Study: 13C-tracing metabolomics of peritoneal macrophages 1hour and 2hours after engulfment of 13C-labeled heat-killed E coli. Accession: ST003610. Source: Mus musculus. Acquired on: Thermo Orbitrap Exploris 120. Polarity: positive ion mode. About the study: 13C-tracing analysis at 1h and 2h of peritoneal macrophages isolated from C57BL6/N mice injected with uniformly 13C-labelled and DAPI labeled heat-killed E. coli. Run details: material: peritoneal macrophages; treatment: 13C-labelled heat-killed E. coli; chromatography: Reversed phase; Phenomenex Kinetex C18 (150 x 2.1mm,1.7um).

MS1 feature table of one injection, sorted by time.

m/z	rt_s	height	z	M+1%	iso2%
330.675	114	1.2e5	-	-	-
165.991	114	1.2e5	-	-	-
421.265	114	1.1e5	-	-	-
143.959	114	1.0e5	-	-	-
395.795	114	9.1e4	-	-	-
411.304	114	7.5e4	-	-	-
360.125	114	7.2e4	-	-	-
179.107	114	4.5e4	-	-	-
113.017	115	5.9e5	-	-	-
268.063	115	2.0e5	-	-	-
291.196	115	9.2e4	-	-	-
89.011	115	9.2e4	-	-	-
233.078	115	7.5e4	-	-	-
226.012	115	7.3e4	-	-	-
205.017	115	3.3e5	1	9	-
349.259	115	1.9e5	-	-	-
183.078	115	1.5e5	-	-	-
213.185	115	1.5e5	-	-	-
289.889	115	1.1e5	-	-	-
313.929	115	8.0e4	-	-	-
197.117	115	5.0e4	-	-	-
216.196	115	9.1e4	-	-	-
219.195	115	8.4e4	-	-	-
400.766	115	7.3e4	-	-	-
236.043	115	7.0e4	-	-	-
154.986	115	6.7e4	-	-	-
215.980	115	5.3e4	-	-	-
311.164	115	4.8e4	-	-	-
131.534	116	1.2e6	-	-	-
355.876	116	1.5e5	-	-	-
335.106	116	1.4e5	-	-	-
160.043	116	8.5e4	-	-	-
269.211	116	7.7e4	-	-	-
295.152	116	6.0e4	-	-	-
215.530	116	5.3e4	-	-	-
167.986	116	5.1e4	-	-	-
88.509	116	1.1e6	-	-	-
90.507	116	7.6e5	-	-	-
403.233	116	5.2e5	-	-	-
98.515	116	1.6e5	-	-	-
132.035	116	1.4e5	-	-	-
200.165	116	9.8e4	-	-	-
508.376	116	9.0e4	-	-	-
433.298	116	8.9e4	-	-	-
308.858	116	8.4e4	-	-	-
482.361	116	8.3e4	-	-	-
78.999	116	5.9e4	-	-	-
318.191	116	4.7e4	-	-	-
186.131	116	1.7e5	-	-	-
330.916	116	1.1e5	-	-	-
266.173	116	1.0e5	-	-	-
384.296	116	8.5e4	-	-	-
378.249	116	6.4e4	-	-	-
367.269	116	6.1e4	-	-	-
408.759	116	5.2e4	-	-	-
385.183	116	4.8e4	-	-	-
344.014	116	4.6e4	-	-	-
226.180	116	4.7e5	1	13	-
244.191	116	3.9e5	1	13	-
207.018	116	2.8e5	1	12	-
115.076	116	1.4e5	-	-	-
200.237	116	1.4e5	-	-	-
111.018	116	9.4e4	-	-	-
434.807	116	9.4e4	-	-	-
141.091	116	6.4e4	-	-	-
408.271	116	6.1e4	-	-	-
251.619	116	5.8e4	-	-	-
534.283	116	5.7e4	-	-	-
92.504	116	5.5e4	-	-	-
362.217	116	5.4e4	-	-	-
389.251	116	5.3e4	-	-	-
175.169	117	1.1e5	-	-	-
91.009	117	8.9e4	-	-	-
345.848	117	6.4e4	-	-	-
367.173	117	6.3e4	-	-	-
450.343	117	5.3e4	-	-	-
524.371	117	1.1e6	1	26	-
387.274	117	1.0e6	1	23	-
405.285	117	6.9e5	-	-	-
156.991	117	4.5e5	-	-	-
422.311	117	4.0e5	1	27	-
407.756	117	3.4e5	-	-	-
250.619	117	3.0e5	2	26	-
369.264	117	1.6e5	-	-	-
459.204	117	1.1e5	-	-	-
199.131	117	7.4e4	-	-	-
135.081	117	7.0e4	-	-	-
230.106	117	2.9e5	2	31	-
290.269	117	2.2e5	-	-	-
434.306	117	1.8e5	-	-	-
301.285	117	1.2e5	-	-	-
271.274	117	1.1e5	-	-	-
433.799	117	5.3e4	-	-	-
253.144	117	4.5e4	-	-	-
90.507	117	7.6e5	-	-	-
788.545	117	5.4e4	-	-	-
293.211	117	5.3e4	-	-	-
255.159	117	4.6e4	-	-	-
245.211	118	2.1e5	1	14	-
285.290	118	6.2e4	-	-	-
239.164	118	5.1e4	-	-	-
249.221	118	4.4e4	-	-	-
272.258	118	1.4e5	-	-	-
182.962	118	8.1e4	-	-	-
326.317	118	5.1e4	-	-	-
221.994	118	5.1e4	-	-	-
435.307	118	4.8e4	-	-	-
408.223	118	4.6e4	-	-	-
194.118	118	4.4e4	-	-	-
227.201	118	3.8e5	1	13	-
186.222	118	1.5e5	-	-	-
131.035	118	1.1e5	-	-	-
215.164	118	1.1e5	-	-	-
267.193	118	1.0e5	-	-	-
211.169	118	9.3e4	-	-	-
99.512	119	1.1e6	-	-	-
240.232	119	1.3e5	-	-	-
334.186	119	7.8e4	-	-	-
179.143	119	6.0e4	-	-	-
99.081	119	5.9e4	-	-	-
311.222	119	5.5e4	-	-	-
237.147	119	5.0e4	-	-	-
365.278	119	3.8e5	1	20	-
214.180	119	2.7e5	1	16	-
236.162	119	1.8e5	-	-	-
408.258	119	1.4e5	-	-	-
115.075	119	8.5e4	-	-	-
173.154	119	4.4e4	-	-	-
197.154	119	1.2e5	-	-	-
227.164	119	9.5e4	-	-	-
371.316	119	9.3e4	-	-	-
442.338	119	8.6e4	-	-	-
163.112	119	4.8e5	-	-	-
415.261	119	2.7e5	-	-	-
429.217	119	1.9e5	-	-	-
288.290	119	7.0e4	-	-	-
246.152	119	6.5e4	-	-	-
311.147	119	5.4e4	-	-	-
446.238	119	5.3e4	-	-	-
791.563	119	4.9e4	-	-	-
277.933	119	4.4e4	-	-	-
216.141	120	2.9e5	1	11	-
298.274	120	1.2e5	-	-	-
346.259	120	8.0e4	-	-	-
364.269	120	7.7e4	-	-	-
235.114	120	7.2e4	-	-	-
204.595	120	6.3e4	-	-	-
410.239	120	6.0e4	-	-	-
195.102	120	5.2e4	-	-	-
213.600	120	6.7e5	2	22	-
385.167	120	2.3e5	-	-	-
277.128	120	2.2e5	-	-	-
426.194	120	2.1e5	-	-	-
234.114	120	2.1e5	2	33	-
277.216	120	1.2e5	-	-	-
244.263	120	9.0e4	-	-	-
195.138	120	8.5e4	-	-	-
375.212	120	8.4e4	-	-	-
421.144	120	8.3e4	-	-	-
214.601	120	8.1e4	-	-	-
443.126	120	7.5e4	-	-	-
453.155	120	6.4e4	-	-	-
428.194	120	6.4e4	-	-	-
203.091	120	6.2e4	-	-	-
225.109	120	5.9e4	-	-	-
279.232	120	5.9e4	-	-	-
383.204	120	4.7e4	-	-	-
387.274	120	9.3e5	-	-	-
313.237	120	9.1e5	1	17	-
223.988	120	7.5e5	-	-	-
299.110	120	3.3e5	-	-	-
85.076	120	3.3e5	-	-	-
420.764	120	1.7e5	-	-	-
322.186	120	1.1e5	-	-	-
348.274	120	1.1e5	-	-	-
241.216	120	8.0e4	-	-	-
185.117	120	7.5e4	-	-	-
223.132	120	5.5e4	-	-	-
426.171	120	4.7e4	-	-	-
357.239	120	4.5e4	-	-	-
230.248	120	5.9e5	1	19	-
327.142	120	1.1e5	-	-	-
155.143	120	8.4e4	-	-	-
376.306	120	5.5e4	-	-	-
443.241	121	1.1e5	-	-	-
450.343	121	9.0e4	-	-	-
365.193	121	5.9e4	-	-	-
293.172	121	4.5e4	-	-	-
124.087	121	1.6e5	-	-	-
415.763	121	1.3e5	-	-	-
225.185	121	7.0e4	-	-	-
136.022	121	5.9e4	-	-	-
341.157	121	5.1e4	-	-	-
336.202	121	4.6e4	-	-	-
309.131	121	4.6e4	-	-	-
546.353	121	9.6e4	-	-	-
393.298	121	8.8e4	-	-	-
304.175	121	5.4e4	-	-	-
425.215	121	2.4e5	1	24	-
261.110	121	1.5e5	-	-	-
